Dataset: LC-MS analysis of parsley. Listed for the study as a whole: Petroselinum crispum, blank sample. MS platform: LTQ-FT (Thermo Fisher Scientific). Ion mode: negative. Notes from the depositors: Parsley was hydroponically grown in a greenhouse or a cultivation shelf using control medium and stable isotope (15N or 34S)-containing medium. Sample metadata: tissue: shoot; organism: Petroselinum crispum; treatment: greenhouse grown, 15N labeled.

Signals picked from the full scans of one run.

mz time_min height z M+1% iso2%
413.219 50.77 1.7e4 - - -
975.242 50.80 2.7e4 1 47 -
973.226 50.80 2.0e4 1 55 -
957.231 50.80 1.8e4 1 48 -
579.303 50.80 1.7e4 - - -
515.177 50.84 6.9e4 1 25 -
597.183 50.84 3.9e4 1 31 -
705.203 50.84 3.7e4 1 39 -
509.224 50.87 9.6e4 1 24 9
1097.372 50.87 4.0e4 1 46 16
509.203 50.87 2.0e4 - - -
1001.444 50.87 1.7e4 1 54 -
761.229 50.91 2.8e4 1 40 -
413.146 50.91 2.1e4 1 23 -
661.271 50.91 2.0e4 1 39 -
855.464 50.91 1.9e4 1 53 -
1019.341 50.97 4.0e4 1 46 -
489.198 51.01 7.8e4 1 25 -
961.298 51.01 4.2e4 - - -
995.341 51.01 2.0e4 - - -
443.193 51.04 5.6e4 1 21 -
423.224 51.04 2.1e4 1 20 -
581.600 51.04 2.0e4 - - -
526.214 51.04 1.9e4 - - -
1003.461 51.07 2.9e4 1 64 -
913.430 51.07 1.9e4 - - -
581.608 51.07 1.9e4 - - -
650.027 51.07 1.8e4 - - -
991.310 51.11 4.0e4 1 52 -
1253.286 51.11 3.0e4 1 58 30
569.188 51.11 2.7e4 1 30 -
901.242 51.11 2.4e4 1 36 -
587.141 51.11 1.9e4 1 24 -
1283.294 51.15 6.3e4 1 63 28
931.252 51.15 4.4e4 1 46 14
839.392 51.15 3.4e4 1 38 -
883.231 51.15 2.5e4 - - -
965.294 51.15 2.1e4 1 35 -
1313.269 51.15 2.1e4 1 72 31
435.224 51.19 5.6e4 1 24 -
481.230 51.19 5.5e4 1 27 -
1225.290 51.19 3.5e4 1 52 -
581.628 51.19 2.2e4 - - -
953.330 51.19 2.2e4 1 53 -
526.239 51.19 1.9e4 - - -
1228.271 51.19 1.8e4 1 36 -
1183.373 51.22 4.7e4 1 51 19
983.342 51.22 4.1e4 1 53 15
284.033 51.22 3.9e4 - - -
1197.361 51.22 1.9e4 1 64 38
650.054 51.22 1.9e4 - - -
1122.280 51.22 1.8e4 - - -
341.067 51.22 1.6e4 - - -
1227.372 51.25 6.6e4 1 68 23
633.183 51.25 4.5e4 1 31 -
761.230 51.25 3.1e4 1 42 -
678.258 51.29 3.1e4 - - -
1227.267 51.29 2.7e4 - - -
695.350 51.29 2.6e4 1 33 -
605.319 51.29 1.8e4 1 34 -
695.250 51.29 1.8e4 1 30 -
1299.289 51.33 4.5e4 1 52 24
1199.264 51.33 4.2e4 - - -
679.355 51.33 3.9e4 1 33 -
817.196 51.36 7.7e4 1 35 13
651.323 51.36 5.0e4 1 32 -
551.344 51.36 2.4e4 1 36 -
797.230 51.36 2.3e4 - - -
773.206 51.36 1.9e4 1 42 16
650.043 51.36 1.8e4 - - -
526.231 51.36 1.8e4 - - -
613.251 51.40 7.7e4 1 25 -
691.151 51.40 1.8e4 1 28 -
639.230 51.40 1.8e4 1 35 -
577.214 51.44 9.1e4 1 28 4
533.224 51.44 5.2e4 1 26 -
511.146 51.44 4.2e4 1 25 -
1021.262 51.48 2.9e4 1 50 13
1125.329 51.48 2.2e4 1 58 21
526.247 51.48 1.8e4 - - -
423.224 51.52 6.2e4 1 16 -
971.341 51.52 4.3e4 1 43 16
593.152 51.52 4.1e4 1 28 -
469.229 51.52 4.0e4 1 19 -
469.190 51.52 2.3e4 1 26 -
547.146 51.55 6.2e4 - - -
767.371 51.55 4.5e4 1 38 8
1139.309 51.58 7.3e4 1 51 16
647.292 51.58 2.6e4 1 35 -
651.151 51.58 2.1e4 1 39 -
969.232 51.61 3.2e4 1 42 18
1019.340 51.61 3.0e4 1 45 -
937.314 51.61 2.3e4 - - -
733.198 51.61 2.2e4 1 54 -
1121.277 51.65 3.1e4 1 65 28
579.303 51.65 2.4e4 1 34 -
769.162 51.65 2.3e4 1 35 -
993.289 51.69 4.0e4 1 43 14
633.183 51.69 3.9e4 - - -
849.246 51.69 2.8e4 1 36 15
1033.339 51.73 1.7e4 1 42 -
811.209 51.76 3.1e4 1 43 14
593.209 51.76 2.2e4 1 23 -
959.246 51.76 1.8e4 1 44 -
587.256 51.76 1.7e4 1 39 -
397.151 51.80 7.1e4 1 18 -
883.229 51.80 6.4e4 1 43 16
1003.460 51.80 2.4e4 1 54 -
883.288 51.80 2.0e4 1 41 -
1091.288 51.80 1.9e4 1 48 24
763.246 51.80 1.7e4 1 40 -
443.156 51.80 1.7e4 1 26 -
689.302 51.84 6.9e4 1 26 -
797.230 51.84 4.3e4 1 44 11
989.257 51.84 4.3e4 1 43 15
575.271 51.88 3.4e4 1 28 -
889.370 51.91 4.5e4 1 46 14
413.146 51.91 2.8e4 1 19 -
995.340 51.95 8.8e4 1 45 14
697.265 51.99 2.1e4 1 36 -
585.219 52.02 1.7e4 1 25 -
1098.375 52.06 2.6e4 - - -
647.198 52.10 2.4e4 1 43 -
1101.273 52.13 1.9e4 1 67 22
941.460 52.17 8.6e4 1 47 14
577.287 52.17 2.3e4 1 37 -
526.223 52.17 2.3e4 - - -
510.220 52.17 2.1e4 - - -
1095.429 52.17 1.7e4 1 60 -
480.468 52.17 1.7e4 - - -
1297.311 52.21 7.0e4 1 59 23
1355.352 52.21 5.8e4 1 58 26
1099.388 52.21 5.0e4 1 49 18
1153.269 52.21 4.8e4 1 61 20
1097.372 52.21 4.0e4 - - -
635.256 52.21 2.8e4 1 24 -
933.471 52.21 2.7e4 1 49 -
813.376 52.21 2.5e4 1 38 -
717.204 52.21 2.0e4 1 34 -
483.201 52.21 1.8e4 - - -
511.217 52.21 1.6e4 - - -
587.141 52.25 6.8e4 1 31 -
1139.384 52.25 6.5e4 1 68 22
751.211 52.25 4.2e4 1 35 10
581.612 52.25 2.4e4 - - -
661.177 52.25 2.3e4 1 33 -
650.035 52.25 2.1e4 - - -
709.178 52.25 2.1e4 1 33 -
613.923 52.25 1.9e4 - - -
690.668 52.25 1.6e4 - - -
736.710 52.25 1.6e4 - - -
917.460 52.28 2.4e4 1 47 -
581.620 52.28 2.0e4 - - -
526.229 52.28 1.9e4 - - -
1239.268 52.28 1.8e4 1 58 -
613.932 52.28 1.6e4 - - -
577.215 52.32 6.3e4 1 28 -
1173.426 52.32 5.1e4 1 62 28
533.224 52.32 4.8e4 1 20 -
1115.383 52.32 2.9e4 1 57 -
971.340 52.32 2.8e4 1 42 13
650.043 52.32 1.7e4 - - -
669.146 52.35 2.7e4 1 43 -
1073.373 52.35 2.2e4 1 52 -
797.230 52.39 9.1e4 1 39 10
907.288 52.39 6.7e4 1 50 14
1043.231 52.39 4.4e4 1 48 17
610.162 52.39 3.1e4 2 78 -
471.188 52.46 2.2e4 - - -
517.193 52.46 1.9e4 1 22 -
1117.400 52.46 1.8e4 1 53 -
1241.285 52.49 2.1e4 1 57 23
353.161 52.53 5.4e4 - - -
789.282 52.53 1.8e4 1 45 73
579.230 52.53 1.8e4 1 31 -
581.630 52.53 1.6e4 - - -
1141.399 52.56 3.7e4 1 56 23
1387.343 52.56 3.3e4 1 85 29
397.151 52.56 1.8e4 - - -
941.272 52.60 6.5e4 1 47 14
845.381 52.60 6.4e4 1 35 11
1091.325 52.60 4.3e4 1 58 18
849.246 52.60 1.8e4 1 49 -
353.161 52.64 7.5e4 1 18 -
795.308 52.64 3.3e4 1 41 -
311.150 52.64 1.7e4 - - -
1207.278 52.68 7.1e4 1 65 23
603.136 52.68 4.6e4 2 65 -
819.214 52.68 4.3e4 1 50 11
559.146 52.72 5.7e4 2 59 -
581.141 52.72 4.2e4 2 61 -
529.238 52.72 3.9e4 1 20 -
663.156 52.77 6.7e4 1 26 5
709.162 52.77 2.6e4 1 33 -
713.302 52.77 2.1e4 1 43 -
1299.290 52.77 2.0e4 1 74 -
969.231 52.77 1.8e4 1 51 -
699.250 52.81 3.4e4 1 37 -
383.135 52.81 2.2e4 1 17 -
781.198 52.85 5.0e4 1 35 -
577.287 52.85 3.0e4 1 27 -
747.214 52.85 2.2e4 1 32 -
681.168 52.85 1.7e4 1 36 -
791.204 52.89 8.4e4 1 36 9
687.287 52.89 4.2e4 1 32 -
567.172 52.89 2.2e4 1 27 -
1299.290 52.93 9.8e4 1 66 -
553.214 52.93 3.1e4 - - -
509.224 52.93 1.8e4 1 31 -
639.136 52.97 7.4e4 1 30 6
779.203 53.01 4.6e4 1 35 -
607.167 53.05 1.7e4 1 30 -
471.130 53.09 5.4e4 1 21 -
721.162 53.09 2.6e4 1 33 -
737.230 53.13 2.5e4 1 33 11
575.141 53.13 2.0e4 1 27 -
635.162 53.17 8.8e4 1 28 6
685.380 53.17 2.6e4 1 44 -
661.271 53.17 2.0e4 1 32 -
423.224 53.25 3.1e4 1 19 -
469.229 53.25 1.8e4 1 21 -
749.229 53.25 1.8e4 1 44 -
781.219 53.29 4.6e4 1 33 8
1085.314 53.33 1.8e4 1 63 19
381.119 53.37 3.0e4 1 18 -
863.334 53.37 2.2e4 1 40 -
635.229 53.37 2.1e4 1 34 -
941.272 53.37 1.7e4 1 49 46
653.339 53.41 3.2e4 1 31 -
873.339 53.41 2.3e4 1 47 -
449.276 53.45 6.5e4 1 19 -
719.219 53.49 2.1e4 1 33 -
883.230 53.57 7.9e4 1 41 11
775.303 53.57 4.2e4 1 45 10
849.246 53.57 2.7e4 1 37 16
974.215 53.62 6.1e4 2 103 -
1299.792 53.62 4.9e4 1 35 -
1027.272 53.62 4.6e4 1 57 18
1283.296 53.65 2.7e4 1 67 32
527.250 53.65 1.7e4 1 24 -
917.252 53.73 1.6e4 1 46 -
1267.300 53.78 4.5e4 1 61 34
771.380 53.82 3.5e4 1 37 -
1057.377 53.82 2.2e4 1 47 18
825.188 53.82 2.0e4 - - -
903.293 53.82 1.8e4 1 42 -
685.380 53.97 3.7e4 1 39 8
573.256 53.97 3.0e4 1 30 -
631.167 54.02 4.2e4 1 29 5
537.162 54.06 6.2e4 1 24 -
471.130 54.06 5.4e4 1 23 -
481.229 54.06 2.9e4 1 20 -
815.276 54.10 9.8e4 1 36 9
775.303 54.10 2.0e4 1 39 -
863.334 54.14 5.6e4 1 49 14
803.203 54.14 4.7e4 1 34 7
1117.543 54.14 4.0e4 1 50 21
921.319 54.14 2.5e4 1 50 18
529.136 54.18 3.1e4 - - -
877.277 54.18 2.9e4 1 46 14
573.125 54.22 4.4e4 1 30 -
621.250 54.22 3.6e4 1 31 8
721.177 54.22 2.8e4 1 41 10
637.272 54.22 2.3e4 1 34 -
995.413 54.22 1.8e4 1 50 15
795.177 54.26 5.9e4 1 41 9
739.339 54.26 2.7e4 1 37 8
635.162 54.26 2.2e4 - - -
1307.310 54.26 1.9e4 1 75 38
829.349 54.30 2.5e4 1 41 -
751.188 54.30 2.4e4 1 33 -
1299.291 54.34 3.4e4 1 69 36
651.147 54.34 2.7e4 1 20 -
1087.533 54.34 1.7e4 1 53 -
805.194 54.37 2.1e4 1 61 13
733.235 54.37 2.0e4 1 42 -
593.170 54.41 2.1e4 2 66 -
587.141 54.41 1.9e4 1 38 -
919.303 54.45 1.8e4 1 64 -
535.240 54.48 7.3e4 1 24 -
593.130 54.48 6.6e4 1 29 5
403.198 54.48 3.4e4 1 20 -
761.194 54.48 1.8e4 1 39 -
633.183 54.52 9.3e4 1 25 5
993.361 54.52 2.8e4 1 48 19
679.188 54.52 1.9e4 1 39 -
873.245 54.52 1.7e4 1 44 -
951.328 54.57 6.1e4 1 52 18
651.323 54.61 5.1e4 1 28 7
625.214 54.61 3.8e4 1 30 -
771.380 54.65 3.9e4 1 38 8
997.335 54.69 2.2e4 - - -
1299.290 54.73 3.0e4 1 71 -
663.156 54.73 2.0e4 1 28 -
531.282 54.77 4.9e4 1 33 -
957.230 54.77 2.3e4 1 43 12
435.224 54.77 1.7e4 1 20 -
1273.291 54.84 2.0e4 1 69 36
949.334 54.88 5.9e4 1 49 10
1131.335 54.88 1.8e4 1 76 20
1025.293 54.92 1.8e4 1 56 17
1095.277 54.96 7.4e4 1 66 22
623.126 54.96 2.4e4 - - -
683.161 55.00 7.9e4 1 35 9
491.286 55.00 7.6e4 1 26 3
535.276 55.00 4.0e4 1 28 -
1121.278 55.04 1.7e4 1 61 19
943.266 55.07 7.2e4 1 45 17
835.230 55.07 3.1e4 1 39 13
779.219 55.16 2.6e4 1 40 -
621.250 55.24 3.9e4 1 31 6
635.177 55.28 5.4e4 1 30 7
623.198 55.28 2.1e4 1 27 -
827.443 55.41 1.7e4 1 44 -
679.355 55.45 2.1e4 1 34 -
1003.251 55.50 6.9e4 1 48 12
677.188 55.54 2.5e4 1 35 -
919.304 55.57 2.4e4 1 44 -
795.178 55.61 1.8e4 1 47 -
531.282 55.65 5.1e4 1 26 -
1147.463 55.68 3.0e4 1 51 23
781.293 55.68 1.7e4 1 36 -
1089.421 55.72 6.8e4 1 60 25
571.183 55.72 2.7e4 1 27 -
1211.290 55.72 1.7e4 1 78 36
736.740 55.72 1.7e4 - - -
1231.352 55.76 9.5e4 1 72 26
615.157 55.76 5.0e4 - - -
1173.257 55.76 2.9e4 1 71 23
1173.813 55.76 2.4e4 - - -
163.040 55.76 2.1e4 - - -
615.189 55.76 2.0e4 - - -
1303.376 55.76 1.7e4 1 86 45
163.040 55.80 2.7e4 - - -
581.628 55.80 2.4e4 - - -
650.052 55.80 2.4e4 - - -
526.236 55.80 2.3e4 - - -
613.939 55.80 2.0e4 - - -
951.222 55.80 1.8e4 1 47 -
480.478 55.80 1.8e4 - - -
552.546 55.80 1.7e4 - - -
736.723 55.80 1.6e4 - - -
349.093 55.83 5.6e4 1 20 -
1115.771 55.83 3.3e4 1 32 -
1423.362 55.83 2.9e4 2 169 -
1144.289 55.83 2.8e4 2 109 -
581.639 55.83 2.5e4 - - -
526.246 55.83 2.4e4 - - -
650.065 55.83 2.2e4 - - -
613.950 55.83 2.1e4 - - -
557.148 55.83 1.8e4 - - -
557.117 55.87 4.1e4 1 42 15
657.056 55.87 2.2e4 1 32 22
163.040 55.87 2.0e4 - - -
111.428 55.87 2.0e4 - - -
677.340 55.87 1.7e4 1 28 -
559.146 55.91 9.6e4 1 26 -
1169.187 55.91 2.2e4 1 56 33
836.201 55.91 1.9e4 2 74 -
1139.328 55.91 1.7e4 1 58 -
349.093 55.95 5.3e4 - - -
1207.279 55.95 3.6e4 1 65 34
1116.225 55.95 2.6e4 1 27 -
953.275 55.95 2.2e4 1 42 -
1394.340 55.95 2.0e4 2 146 -
581.655 55.95 1.9e4 - - -
650.083 55.95 1.9e4 - - -
526.261 55.95 1.7e4 - - -
650.072 55.99 1.8e4 - - -
957.305 56.06 3.1e4 1 45 12
679.355 56.10 2.1e4 - - -
943.267 56.14 7.6e4 1 47 16
819.236 56.14 3.5e4 1 40 11
919.303 56.18 4.8e4 1 56 13
533.203 56.18 1.7e4 1 25 -
829.220 56.30 3.4e4 1 48 12
1103.268 56.34 2.7e4 1 57 21
123.037 56.38 1.8e4 - - -
637.154 56.42 3.0e4 1 26 -
1015.347 56.46 2.7e4 1 41 -
653.128 56.46 2.4e4 1 31 -
713.150 56.46 2.1e4 - - -
715.097 56.46 1.9e4 1 37 -
1285.267 56.49 4.0e4 1 62 33
1269.303 56.49 3.0e4 1 45 -
1253.333 56.49 2.8e4 1 84 -
1265.318 56.49 2.3e4 1 69 -
1284.262 56.49 1.8e4 - - -
615.142 56.53 9.4e4 1 33 14
469.136 56.53 5.3e4 1 24 -
615.123 56.53 2.0e4 1 42 -
615.104 56.53 1.8e4 1 37 -
923.263 56.53 1.8e4 2 114 -
719.184 56.57 9.9e4 1 33 -
1295.460 56.57 9.8e4 1 74 35
1231.853 56.57 8.0e4 1 50 -
571.183 56.57 4.7e4 1 32 -
509.183 56.57 3.4e4 - - -
1231.236 56.57 3.2e4 1 69 -
451.125 56.57 3.1e4 - - -
